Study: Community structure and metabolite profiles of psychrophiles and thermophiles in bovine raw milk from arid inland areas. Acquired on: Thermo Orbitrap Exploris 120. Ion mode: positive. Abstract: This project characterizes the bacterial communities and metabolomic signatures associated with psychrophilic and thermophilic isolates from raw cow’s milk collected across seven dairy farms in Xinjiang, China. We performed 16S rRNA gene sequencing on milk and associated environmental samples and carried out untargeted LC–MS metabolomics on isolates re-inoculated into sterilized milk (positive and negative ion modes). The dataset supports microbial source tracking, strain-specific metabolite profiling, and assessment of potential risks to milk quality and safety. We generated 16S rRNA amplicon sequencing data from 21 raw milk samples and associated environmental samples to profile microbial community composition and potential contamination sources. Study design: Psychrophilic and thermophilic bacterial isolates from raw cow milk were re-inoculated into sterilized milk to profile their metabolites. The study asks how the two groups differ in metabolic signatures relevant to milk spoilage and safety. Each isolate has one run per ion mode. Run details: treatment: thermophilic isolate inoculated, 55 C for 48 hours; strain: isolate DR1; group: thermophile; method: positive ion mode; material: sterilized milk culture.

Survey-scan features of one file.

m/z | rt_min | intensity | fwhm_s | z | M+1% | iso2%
100.510 | 0.01 | 9.3e5 | 1 | - | - | -
110.020 | 0.02 | 9.9e6 | 2 | - | - | -
111.020 | 0.04 | 3.6e6 | 1 | - | - | -
112.018 | 0.04 | 1.4e6 | 2 | - | - | -
126.972 | 0.06 | 7.4e5 | 11 | - | - | -
111.020 | 0.09 | 4.8e6 | 2 | - | - | -
115.964 | 0.11 | 1.2e6 | 2 | - | - | -
110.020 | 0.12 | 2.7e6 | 2 | - | - | -
115.964 | 0.13 | 1.3e6 | 1 | - | - | -
112.018 | 0.14 | 2.6e6 | 9 | - | - | -
111.020 | 0.15 | 6.1e6 | 4 | 1 | 1 | -
130.967 | 0.15 | 1.7e6 | 3 | - | - | -
115.964 | 0.17 | 1.4e6 | 2 | - | - | -
100.510 | 0.20 | 3.5e6 | 11 | - | - | -
199.988 | 0.20 | 1.5e6 | 27 | - | - | -
115.964 | 0.20 | 1.4e6 | 3 | 1 | 3 | -
114.972 | 0.20 | 1.6e6 | 7 | - | - | -
130.967 | 0.21 | 2.3e6 | 4 | - | - | -
112.018 | 0.22 | 2.3e6 | 2 | - | - | -
282.911 | 0.22 | 7.8e5 | 30 | - | - | -
171.993 | 0.24 | 2.0e6 | 29 | 1 | 4 | -
137.988 | 0.29 | 9.4e5 | 31 | - | - | -
141.959 | 0.30 | 2.2e6 | 5 | - | - | -
115.964 | 0.31 | 1.1e6 | 3 | - | - | -
148.977 | 0.33 | 2.3e6 | 30 | - | - | -
156.966 | 0.33 | 9.8e5 | 31 | - | - | -
112.018 | 0.33 | 1.4e6 | 3 | - | - | -
130.967 | 0.34 | 2.5e6 | 9 | - | - | -
303.885 | 0.34 | 7.7e5 | 27 | - | - | -
176.972 | 0.35 | 2.7e6 | 30 | - | - | -
158.962 | 0.36 | 1.4e7 | 31 | 1 | 2 | -
115.964 | 0.36 | 1.0e6 | 5 | - | - | -
100.510 | 0.37 | 2.2e6 | 2 | - | - | -
110.020 | 0.38 | 1.1e6 | 4 | - | - | -
186.957 | 0.40 | 4.0e6 | 31 | 1 | 4 | -
114.972 | 0.40 | 1.9e6 | 25 | 1 | 3 | -
112.018 | 0.41 | 9.7e5 | 2 | - | - | -
141.959 | 0.43 | 2.2e6 | 11 | - | - | -
110.020 | 0.43 | 8.8e5 | 3 | - | - | -
115.964 | 0.44 | 8.6e5 | 3 | - | - | -
112.018 | 0.45 | 8.5e5 | 7 | - | - | -
115.964 | 0.48 | 7.6e5 | 1 | - | - | -
100.510 | 0.50 | 1.6e6 | 4 | - | - | -
115.964 | 0.50 | 7.4e5 | 2 | - | - | -
115.964 | 0.55 | 7.2e5 | 2 | - | - | -
100.510 | 0.55 | 1.3e6 | 2 | - | - | -
141.959 | 0.63 | 2.5e6 | 6 | - | - | -
111.010 | 0.64 | 2.0e6 | 1 | - | - | -
250.961 | 0.64 | 9.0e5 | 2 | - | - | -
227.945 | 0.64 | 8.1e5 | 2 | 1 | 27 | 21
244.947 | 0.64 | 2.4e6 | 3 | 1 | 13 | 12
100.025 | 0.64 | 1.1e7 | 1 | - | - | -
255.939 | 0.64 | 1.9e6 | 5 | - | - | -
110.009 | 0.65 | 6.0e7 | 2 | 1 | 14 | 14
123.041 | 0.65 | 3.4e7 | 2 | 1 | 4 | 15
119.014 | 0.65 | 1.7e6 | 3 | - | - | -
311.972 | 0.65 | 1.3e6 | 3 | 1 | 27 | -
310.976 | 0.65 | 1.3e6 | 3 | - | - | -
286.959 | 0.66 | 4.6e6 | 3 | - | - | -
402.937 | 0.66 | 3.4e6 | 3 | - | - | -
102.022 | 0.66 | 2.5e6 | 4 | - | - | -
168.051 | 0.66 | 1.7e6 | 3 | - | - | -
219.985 | 0.66 | 1.5e6 | 3 | - | - | -
355.981 | 0.66 | 1.4e6 | 3 | - | - | -
268.948 | 0.66 | 1.3e6 | 3 | - | - | -
498.908 | 0.66 | 1.2e6 | 3 | - | - | -
139.527 | 0.66 | 1.2e6 | 4 | - | - | -
410.924 | 0.66 | 1.0e6 | 2 | - | - | -
385.876 | 0.66 | 1.0e6 | 5 | - | - | -
327.986 | 0.66 | 9.6e5 | 3 | - | - | -
413.871 | 0.66 | 9.4e5 | 4 | 1 | 39 | 51
356.982 | 0.66 | 9.1e5 | 3 | - | - | -
306.967 | 0.66 | 8.6e5 | 3 | - | - | -
497.911 | 0.66 | 8.3e5 | 3 | - | - | -
214.005 | 0.66 | 8.2e5 | 3 | - | - | -
305.971 | 0.66 | 8.0e5 | 3 | - | - | -
240.954 | 0.66 | 7.9e5 | 3 | - | - | -
404.936 | 0.66 | 7.5e5 | 3 | 1 | 33 | -
332.965 | 0.66 | 7.4e5 | 4 | - | - | -
151.036 | 0.66 | 1.2e8 | 4 | - | - | -
242.000 | 0.66 | 1.0e8 | 3 | 1 | 28 | 27
128.020 | 0.66 | 1.0e8 | 4 | 1 | 12 | 14
265.016 | 0.66 | 4.6e7 | 3 | 1 | 29 | 29
223.990 | 0.66 | 2.7e7 | 3 | 1 | 24 | 28
153.033 | 0.66 | 1.7e7 | 4 | 1 | 6 | -
100.025 | 0.66 | 1.5e7 | 3 | - | - | -
152.036 | 0.66 | 1.1e7 | 4 | 1 | 11 | 8
423.956 | 0.66 | 7.8e6 | 3 | - | - | -
146.030 | 0.66 | 7.1e6 | 4 | 1 | 12 | 15
400.940 | 0.66 | 5.9e6 | 3 | - | - | -
169.046 | 0.66 | 5.2e6 | 4 | - | - | -
425.954 | 0.66 | 4.8e6 | 3 | 1 | 42 | 21
424.957 | 0.66 | 4.8e6 | 3 | - | - | -
124.041 | 0.66 | 4.6e6 | 4 | 1 | 7 | 6
309.975 | 0.66 | 3.3e6 | 3 | - | - | -
382.929 | 0.66 | 2.8e6 | 3 | - | - | -
200.973 | 0.66 | 2.7e6 | 3 | - | - | -
245.995 | 0.66 | 2.1e6 | 3 | - | - | -
383.930 | 0.66 | 2.0e6 | 3 | - | - | -
337.970 | 0.66 | 1.9e6 | 3 | - | - | -
384.927 | 0.66 | 1.8e6 | 3 | 1 | 40 | 21
496.910 | 0.66 | 1.4e6 | 2 | - | - | -
260.011 | 0.66 | 1.3e6 | 3 | - | - | -
395.961 | 0.66 | 1.2e6 | 3 | - | - | -
468.914 | 0.66 | 1.1e6 | 3 | - | - | -
582.896 | 0.66 | 1.1e6 | 2 | - | - | -
584.896 | 0.66 | 1.0e6 | 3 | 1 | 58 | 45
258.964 | 0.66 | 9.4e5 | 3 | - | - | -
583.896 | 0.66 | 9.4e5 | 2 | - | - | -
470.913 | 0.66 | 9.2e5 | 3 | - | - | -
514.920 | 0.66 | 9.1e5 | 2 | 1 | 51 | 75
338.971 | 0.66 | 8.7e5 | 3 | - | - | -
183.964 | 0.66 | 8.6e5 | 2 | - | - | -
130.522 | 0.66 | 8.3e5 | 3 | - | - | -
138.511 | 0.66 | 8.3e5 | 3 | - | - | -
283.026 | 0.66 | 7.8e5 | 3 | - | - | -
396.962 | 0.66 | 7.7e5 | 3 | - | - | -
612.890 | 0.66 | 7.2e5 | 2 | - | - | -
141.051 | 0.67 | 5.9e6 | 4 | 1 | 13 | 17
401.941 | 0.67 | 3.3e6 | 3 | - | - | -
182.962 | 0.67 | 2.7e6 | 4 | - | - | -
398.907 | 0.67 | 2.1e6 | 3 | - | - | -
304.970 | 0.67 | 1.9e6 | 3 | - | - | -
288.956 | 0.67 | 1.9e6 | 3 | 1 | 31 | 21
287.960 | 0.67 | 1.7e6 | 3 | - | - | -
118.035 | 0.67 | 1.6e6 | 4 | 1 | 15 | -
220.982 | 0.67 | 1.6e6 | 3 | 1 | 18 | -
403.938 | 0.67 | 1.5e6 | 3 | - | - | -
469.916 | 0.67 | 9.4e5 | 3 | - | - | -
302.937 | 0.67 | 8.8e5 | 3 | - | - | -
299.965 | 0.67 | 8.2e5 | 3 | - | - | -
417.919 | 0.67 | 7.0e5 | 3 | - | - | -
218.984 | 0.67 | 5.8e6 | 3 | - | - | -
198.940 | 0.67 | 2.4e6 | 3 | - | - | -
397.959 | 0.67 | 1.0e6 | 3 | 1 | 38 | -
269.011 | 0.67 | 9.9e5 | 3 | - | - | -
426.902 | 0.67 | 9.9e5 | 3 | - | - | -
276.948 | 0.67 | 9.7e5 | 3 | - | - | -
184.961 | 0.67 | 9.5e5 | 3 | - | - | -
171.044 | 0.67 | 9.0e5 | 4 | - | - | -
418.915 | 0.67 | 8.9e5 | 3 | 1 | 31 | -
400.904 | 0.67 | 7.9e5 | 3 | - | - | -
357.978 | 0.67 | 7.8e5 | 3 | - | - | -
258.938 | 0.67 | 7.7e5 | 3 | - | - | -
202.971 | 0.67 | 7.5e5 | 3 | - | - | -
257.978 | 0.68 | 1.4e7 | 3 | 1 | 15 | 14
216.951 | 0.68 | 8.0e6 | 3 | 1 | 11 | 17
125.038 | 0.68 | 4.5e6 | 2 | - | - | -
152.039 | 0.68 | 2.2e6 | 3 | - | - | -
101.025 | 0.68 | 1.9e6 | 4 | - | - | -
130.023 | 0.68 | 1.1e6 | 4 | - | - | -
512.887 | 0.68 | 1.0e6 | 3 | - | - | -
282.032 | 0.68 | 1.0e6 | 3 | - | - | -
371.958 | 0.68 | 1.0e6 | 3 | 1 | 35 | 25
201.974 | 0.68 | 8.2e5 | 3 | - | - | -
339.968 | 0.68 | 8.1e5 | 3 | - | - | -
514.886 | 0.68 | 7.9e5 | 2 | 1 | 38 | -
125.987 | 0.68 | 3.7e7 | 3 | 1 | 4 | 1
239.967 | 0.68 | 2.5e7 | 3 | 1 | 13 | 15
143.997 | 0.68 | 9.8e6 | 3 | 1 | 4 | -
234.962 | 0.68 | 3.8e6 | 3 | 1 | 15 | 14
280.994 | 0.68 | 2.7e6 | 3 | 1 | 19 | 18
353.948 | 0.68 | 2.1e6 | 3 | 1 | 35 | 28
127.003 | 0.68 | 1.5e6 | 4 | - | - | -
416.917 | 0.68 | 1.5e6 | 3 | - | - | -
330.932 | 0.68 | 1.5e6 | 3 | 1 | 35 | 22
399.908 | 0.68 | 9.0e5 | 3 | - | - | -
439.933 | 0.68 | 8.7e5 | 3 | - | - | -
167.013 | 0.69 | 7.7e6 | 3 | 1 | 6 | -
102.034 | 0.69 | 2.7e6 | 3 | - | - | -
255.946 | 0.69 | 1.0e6 | 2 | - | - | -
129.979 | 0.69 | 9.7e5 | 3 | - | - | -
348.942 | 0.69 | 9.5e5 | 4 | 1 | 24 | -
442.879 | 0.69 | 7.2e5 | 3 | 1 | 40 | 34
136.008 | 0.69 | 1.3e6 | 3 | - | - | -
232.929 | 0.69 | 9.7e5 | 3 | - | - | -
214.918 | 0.69 | 7.4e5 | 3 | - | - | -
369.925 | 0.69 | 7.4e5 | 3 | - | - | -
346.909 | 0.69 | 7.3e5 | 3 | - | - | -
268.961 | 0.72 | 1.1e6 | 1 | 1 | 28 | 29
318.938 | 0.72 | 2.2e6 | 1 | 1 | 33 | 28
386.926 | 0.72 | 1.9e6 | 1 | 1 | 27 | 28
334.916 | 0.72 | 1.6e6 | 1 | 1 | 18 | -
402.903 | 0.72 | 1.4e6 | 1 | - | - | -
454.913 | 0.72 | 1.3e6 | 1 | 1 | 40 | 34
522.901 | 0.72 | 1.2e6 | 1 | 1 | 41 | 38
470.891 | 0.72 | 1.1e6 | 1 | - | - | -
266.928 | 0.72 | 9.3e5 | 1 | - | - | -
152.947 | 0.72 | 8.0e5 | 1 | - | - | -
272.945 | 0.73 | 1.0e7 | 1 | 1 | 16 | 13
408.920 | 0.73 | 6.3e6 | 2 | 1 | 16 | 12
340.933 | 0.73 | 5.1e6 | 2 | 1 | 15 | 12
288.923 | 0.73 | 4.6e6 | 2 | 1 | 4 | 4
476.908 | 0.73 | 4.5e6 | 2 | 1 | 19 | 14
204.957 | 0.73 | 2.4e6 | 2 | 1 | 14 | 14
220.935 | 0.73 | 2.1e6 | 2 | - | - | -
224.129 | 0.73 | 1.3e6 | 3 | 1 | 14 | -
658.875 | 0.73 | 1.1e6 | 1 | 1 | 30 | 32
726.863 | 0.73 | 1.1e6 | 1 | 1 | 24 | 30
590.888 | 0.73 | 1.0e6 | 2 | 1 | 31 | 32
